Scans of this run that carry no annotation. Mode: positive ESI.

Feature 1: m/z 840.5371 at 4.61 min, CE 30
{184.0731, 1.000} {657.4492, 0.074} {185.0768, 0.051}

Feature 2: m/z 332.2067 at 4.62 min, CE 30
{293.6976, 1.000} {120.3745, 0.926} {142.6947, 0.894} {81.0866, 0.844} {154.3002, 0.833} {97.9604, 0.756}

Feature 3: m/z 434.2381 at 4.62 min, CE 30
{88.1119, 1.000} {109.0999, 0.752} {157.0442, 0.722} {244.8623, 0.703} {97.0647, 0.686}

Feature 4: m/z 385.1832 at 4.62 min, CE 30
{367.2251, 1.000} {339.2336, 0.657} {184.0743, 0.616} {109.0652, 0.560} {88.1118, 0.533} {225.0720, 0.407} {97.0644, 0.405} {59.0605, 0.351}

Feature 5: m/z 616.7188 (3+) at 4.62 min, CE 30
{216.1225, 1.000} {202.1081, 0.438} {391.7442, 0.431} {544.6797, 0.303} {699.4109, 0.290} {284.6832, 0.248} {285.1843, 0.220} {545.0151, 0.207} {616.7149, 0.205} {774.9670, 0.182} {545.3509, 0.181} {533.3365, 0.161} {284.1858, 0.158} {533.8369, 0.151} {775.4741, 0.147} {392.2411, 0.132} {982.5854, 0.129} {325.7248, 0.120} {485.2880, 0.113} {432.7802, 0.111} {768.4713, 0.111} {799.0822, 0.108}

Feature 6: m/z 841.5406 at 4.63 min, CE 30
{184.0732, 1.000} {185.0764, 0.060}

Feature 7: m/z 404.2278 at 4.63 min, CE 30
{202.1071, 1.000} {88.1119, 0.952} {143.0940, 0.823} {123.1165, 0.717} {123.0806, 0.530} {301.0184, 0.403} {84.0807, 0.396} {140.9950, 0.385} {95.0852, 0.349}

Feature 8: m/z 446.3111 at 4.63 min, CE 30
{88.1122, 1.000} {59.0605, 0.408} {102.1279, 0.374} {273.0070, 0.312} {88.9948, 0.288} {74.0715, 0.267}

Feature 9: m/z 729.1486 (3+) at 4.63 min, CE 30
{729.1489, 1.000} {184.0730, 0.280} {476.3171, 0.210} {184.1695, 0.172} {617.9064, 0.147} {202.1071, 0.145} {868.5527, 0.144} {628.7549, 0.131} {628.4162, 0.131} {375.7663, 0.123} {1001.6309, 0.121} {1151.7333, 0.119} {476.8181, 0.115} {1001.1380, 0.107} {517.3574, 0.107} {485.2819, 0.096} {618.4048, 0.091} {517.8583, 0.089} {629.0798, 0.085} {1152.7302, 0.080} {284.1859, 0.079} {695.4469, 0.076}

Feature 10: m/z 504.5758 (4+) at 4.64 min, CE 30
{504.5759, 1.000} {451.0465, 0.894} {334.7289, 0.778} {202.1079, 0.557} {585.3762, 0.538} {485.2860, 0.520} {284.6837, 0.512} {451.2927, 0.506} {216.1232, 0.474} {412.2752, 0.472} {450.2868, 0.350} {451.5476, 0.316} {479.8099, 0.282} {611.7117, 0.255} {314.2300, 0.234} {426.2767, 0.229} {335.2299, 0.228} {344.1737, 0.221} {426.1856, 0.209}

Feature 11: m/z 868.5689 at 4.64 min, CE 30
{184.0732, 1.000}

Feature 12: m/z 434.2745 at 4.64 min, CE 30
{88.1119, 1.000} {59.0606, 0.539} {342.0141, 0.436} {113.0591, 0.436} {391.9877, 0.382} {245.2255, 0.371} {106.0923, 0.360}

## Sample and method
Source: Caenorhabditis elegans
Mass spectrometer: Thermo Orbitrap ID-X Tribrid
Study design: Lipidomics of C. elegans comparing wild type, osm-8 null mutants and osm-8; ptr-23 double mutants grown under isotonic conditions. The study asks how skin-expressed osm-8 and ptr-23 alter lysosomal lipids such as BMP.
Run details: time: day 1 adult; material: whole worms (day 1 adults); medium: NGM plates with OP50, 51 mM NaCl; genotype: osm-8(dr170) ptr-23(dr180) double mutant; method: positive mode lipidomics, C18
Dataset: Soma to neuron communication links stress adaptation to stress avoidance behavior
